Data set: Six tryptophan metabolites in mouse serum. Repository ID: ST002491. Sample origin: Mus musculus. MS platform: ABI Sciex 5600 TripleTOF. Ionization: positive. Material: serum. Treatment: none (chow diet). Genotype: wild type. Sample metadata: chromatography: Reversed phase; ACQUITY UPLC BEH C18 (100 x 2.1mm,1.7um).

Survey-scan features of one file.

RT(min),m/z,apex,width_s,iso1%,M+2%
11.57,257.174,3.4e3,8,-,-
11.61,383.202,3.0e3,18,24,-
11.61,237.147,2.7e3,23,-,-
11.66,250.176,1.5e4,10,17,-
11.66,228.194,1.5e4,10,15,-
11.70,355.208,1.8e4,16,18,-
11.74,311.182,1.7e5,10,17,2
11.74,271.189,6.0e4,10,-,-
11.74,289.200,5.4e4,10,17,-
11.74,411.197,4.3e4,10,19,-
11.74,389.216,1.6e4,10,20,-
11.74,229.143,1.3e4,10,-,-
11.74,371.205,6.2e3,10,-,-
11.74,342.111,6.2e3,16,-,-
11.74,334.257,6.0e3,10,-,-
11.96,271.189,9.0e3,10,-,-
11.96,227.163,4.2e3,10,-,-
12.00,411.196,3.1e5,8,20,-
12.00,389.215,1.6e5,8,-,-
12.00,257.173,2.6e4,8,-,-
12.00,483.254,2.2e4,13,26,-
12.00,371.205,2.1e4,10,-,-
12.00,443.262,1.2e4,10,-,-
12.00,434.272,1.1e4,8,-,-
12.00,461.272,8.8e3,16,-,-
12.00,275.184,5.5e3,10,-,-
12.00,433.180,4.6e3,8,-,-
12.00,407.244,3.0e3,10,-,-
12.04,455.223,4.5e3,13,26,12
12.09,389.266,7.1e3,8,20,-
12.09,512.331,4.8e3,13,24,-
12.09,407.277,4.8e3,13,-,-
12.13,534.312,2.7e3,13,-,-
12.22,54.008,6.7e3,168,-,-
12.22,309.129,5.7e3,10,13,-
12.26,353.191,2.7e4,10,-,-
12.26,331.210,7.3e3,13,22,6
12.26,455.222,6.8e3,10,18,-
12.26,397.216,6.7e3,13,15,-
12.26,313.199,5.5e3,18,-,-
12.26,423.197,3.3e3,10,20,-
12.30,425.211,2.5e5,10,32,5
12.30,403.230,2.2e5,8,27,3
12.30,385.220,5.2e4,10,-,-
12.30,420.256,2.2e4,16,20,-
12.30,459.149,1.3e4,8,-,-
12.30,456.141,1.2e4,10,34,-
12.30,257.173,1.1e4,8,-,-
12.30,448.288,9.0e3,8,26,-
12.30,447.194,7.4e3,16,-,-
12.30,461.145,5.0e3,13,-,-
12.30,253.141,2.9e3,10,-,-
12.35,373.272,3.9e4,10,-,-
12.35,355.262,2.8e4,10,-,-
12.35,391.282,4.6e3,10,-,-
12.35,397.181,4.2e3,54,25,-
12.39,368.277,1.1e4,10,-,-
12.43,325.196,1.2e5,8,25,-
12.43,285.204,8.5e4,8,18,-
12.43,303.215,4.5e4,8,-,-
12.43,229.142,5.3e3,8,-,-
12.43,357.276,3.0e3,16,-,-
12.48,536.331,8.3e3,10,33,-
12.48,616.173,6.9e3,8,45,-
12.48,437.212,6.4e3,16,25,-
12.48,558.314,5.2e3,13,23,-
12.48,518.322,3.8e3,16,-,-
12.48,409.159,3.2e3,8,-,-
12.52,469.238,3.6e4,10,25,7
12.52,429.246,1.7e4,10,20,5
12.52,492.315,3.8e3,10,-,-
12.52,415.231,3.6e3,10,34,-
12.52,447.256,2.9e3,10,-,-
12.56,483.291,4.5e3,18,-,-
12.61,439.227,3.2e5,8,44,-
12.61,417.245,2.2e5,8,22,-
12.61,399.235,8.7e4,8,-,-
12.61,434.273,3.6e4,8,-,-
12.61,473.165,2.3e4,8,-,-
12.61,475.162,9.2e3,8,-,-
12.61,257.173,6.0e3,10,-,-
12.61,339.176,5.9e3,8,-,-
12.65,229.143,1.4e4,8,-,-
12.65,462.303,1.2e4,8,32,-
12.69,367.207,3.2e4,10,21,-
12.69,411.233,2.2e4,10,24,-
12.69,345.226,9.9e3,16,-,-
12.69,483.253,9.7e3,8,38,-
12.69,371.241,6.8e3,10,-,-
12.69,394.292,5.6e3,13,-,-
12.69,327.214,4.8e3,16,-,-
12.69,443.261,3.2e3,13,-,-
12.69,524.284,2.9e3,18,-,-
12.69,389.250,2.9e3,10,-,-
12.74,584.331,4.0e4,10,36,7
12.74,311.182,2.0e4,13,-,-
12.74,370.294,1.5e4,10,24,-
12.74,606.314,7.9e3,10,33,-
12.74,241.179,4.4e3,13,-,-
12.74,566.320,3.9e3,13,-,-
12.78,560.332,4.7e4,10,27,-
12.78,582.313,1.1e4,13,34,-
12.78,542.321,5.7e3,13,-,-
12.78,451.227,3.3e3,13,-,-
12.82,615.349,3.5e3,10,32,15
12.86,379.243,6.4e3,8,-,-
12.91,453.243,2.4e5,13,-,-
12.91,413.252,9.1e4,10,-,-
12.91,448.289,2.8e4,10,23,-
12.91,339.213,2.4e4,16,16,-
12.91,299.221,1.6e4,8,17,-
12.91,317.232,1.1e4,16,-,-
12.91,257.174,4.4e3,10,-,-
12.95,562.347,8.3e3,16,30,15
13.04,500.302,2.5e4,21,32,12
13.04,425.250,2.2e4,10,22,-
13.04,482.291,1.3e4,16,-,-
13.04,522.284,1.1e4,16,37,-
13.04,465.246,8.2e3,10,-,-
13.04,597.248,7.8e3,16,29,39
13.04,385.257,5.9e3,13,-,-
13.04,381.224,5.8e3,10,-,-
13.04,443.262,5.6e3,10,30,-
13.04,544.264,3.6e3,21,45,-
13.08,415.209,1.8e5,10,31,4
13.08,437.191,1.3e5,10,25,4
13.08,461.271,1.2e4,10,22,-
13.12,398.324,5.0e4,10,-,-
13.12,464.281,3.0e4,21,33,-
13.12,497.270,2.4e4,13,-,-
13.12,475.288,7.0e3,10,-,-
13.12,337.234,5.5e3,13,-,-
13.12,428.269,4.9e3,16,-,-
13.12,457.278,4.8e3,13,30,-
13.12,195.101,3.9e3,16,-,-
13.12,588.362,2.8e3,16,-,-
13.17,467.259,4.4e5,10,-,-
13.17,501.197,5.2e4,8,21,37
13.17,499.196,1.3e4,8,-,-
13.17,491.338,5.8e3,8,-,-
13.21,511.286,1.0e4,10,-,-
13.21,516.305,3.3e3,13,-,-
13.25,492.306,9.6e3,13,35,-
13.30,353.228,2.7e4,10,-,-
13.30,313.236,1.6e4,8,-,-
13.30,439.265,1.2e4,16,-,-
13.30,441.333,1.1e4,10,-,-
13.34,257.174,1.2e5,8,15,-
13.38,380.255,2.6e5,10,22,-
13.43,481.275,1.7e5,13,-,-
13.43,441.283,4.6e4,13,-,-
13.43,525.301,3.9e4,8,-,-
13.43,357.277,3.7e4,10,-,-
13.43,841.545,3.6e3,10,-,-
13.47,542.321,9.2e5,8,29,5
13.47,468.306,1.9e5,10,-,-
13.47,500.275,9.6e4,10,-,-
13.47,490.288,2.0e4,13,-,-
13.47,476.276,1.7e4,13,28,-
13.47,797.518,3.7e3,10,-,-
13.51,564.303,8.9e4,8,30,-
13.51,496.331,5.3e3,10,-,-
13.56,518.321,3.2e5,10,31,6
13.56,382.270,1.3e5,8,19,-
13.56,540.303,4.7e4,10,25,-
13.56,530.321,9.4e3,13,-,-
13.56,546.859,4.1e3,10,72,-
13.56,560.363,2.7e3,16,75,-
13.60,512.332,6.6e4,10,-,-
13.60,549.337,5.1e3,10,-,-
13.60,505.313,4.3e3,16,-,-
13.60,639.329,4.1e3,8,-,-
13.60,665.440,4.0e3,10,-,-
13.60,524.850,3.9e3,10,-,-
13.60,569.373,3.4e3,10,-,-
13.64,452.275,1.8e4,13,43,20
13.64,522.282,8.0e3,8,-,-
13.64,943.610,3.0e3,13,-,-
13.69,494.321,6.3e5,10,34,-
13.69,516.304,8.8e4,10,30,-
13.69,987.636,1.1e4,8,-,-
13.69,490.336,6.0e3,13,-,-
13.69,497.330,4.5e3,16,-,-
13.69,620.407,2.9e3,13,-,-
13.73,855.564,5.7e3,13,51,-
13.73,597.896,5.0e3,10,89,-
13.73,578.357,3.9e3,13,-,-
13.73,577.389,2.9e3,13,-,-
13.73,560.686,2.8e3,8,-,-
13.77,542.320,1.6e5,10,25,-
13.77,288.632,1.3e4,8,-,-
13.77,561.300,6.6e3,16,-,-
13.77,539.312,4.4e3,21,-,-
13.77,811.535,3.8e3,13,-,-
13.77,558.289,3.7e3,23,46,-
13.77,500.270,3.1e3,13,85,-
13.81,568.337,2.3e6,8,36,7
13.81,526.291,5.3e5,16,28,6
13.81,553.873,3.2e3,16,-,-
13.86,590.319,1.4e5,10,31,-
